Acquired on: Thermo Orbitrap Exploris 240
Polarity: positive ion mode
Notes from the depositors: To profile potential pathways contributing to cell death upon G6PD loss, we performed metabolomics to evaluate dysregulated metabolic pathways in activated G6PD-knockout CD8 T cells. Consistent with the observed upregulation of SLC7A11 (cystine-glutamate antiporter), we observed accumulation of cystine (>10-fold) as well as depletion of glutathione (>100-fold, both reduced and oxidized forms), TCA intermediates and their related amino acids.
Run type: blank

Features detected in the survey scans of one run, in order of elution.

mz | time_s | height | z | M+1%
552.870 | 300 | 1.5e4 | - | -
201.247 | 300 | 1.2e4 | - | -
240.144 | 300 | 1.1e4 | - | -
280.162 | 300 | 9.9e3 | - | -
664.430 | 300 | 9.6e3 | - | -
430.400 | 300 | 8.7e3 | - | -
578.867 | 302 | 2.1e4 | - | -
503.865 | 302 | 1.3e4 | - | -
241.179 | 302 | 9.6e3 | - | -
488.325 | 302 | 9.4e3 | - | -
245.194 | 302 | 8.9e3 | - | -
188.092 | 302 | 8.0e3 | - | -
200.247 | 303 | 3.0e4 | - | -
399.358 | 303 | 2.7e4 | - | -
275.258 | 303 | 1.9e4 | - | -
200.224 | 303 | 1.6e4 | - | -
198.113 | 303 | 1.0e4 | - | -
444.299 | 303 | 9.2e3 | - | -
187.126 | 305 | 2.3e4 | - | -
416.861 | 305 | 2.2e4 | - | -
392.960 | 305 | 1.9e4 | - | -
862.684 | 305 | 1.5e4 | - | -
344.279 | 305 | 9.9e3 | - | -
148.112 | 305 | 9.4e3 | - | -
548.406 | 305 | 9.0e3 | - | -
642.603 | 306 | 1.5e4 | - | -
476.889 | 306 | 1.2e4 | - | -
200.166 | 306 | 1.2e4 | - | -
195.137 | 306 | 1.0e4 | - | -
494.565 | 306 | 8.8e3 | - | -
200.232 | 308 | 9.2e4 | - | -
320.316 | 308 | 1.2e4 | - | -
302.243 | 308 | 1.0e4 | - | -
171.101 | 310 | 1.1e4 | - | -
499.893 | 313 | 1.0e4 | - | -
271.226 | 313 | 9.7e3 | - | -
378.905 | 314 | 3.1e4 | - | -
339.270 | 316 | 1.1e4 | - | -
286.237 | 316 | 9.6e3 | - | -
139.123 | 318 | 4.7e4 | - | -
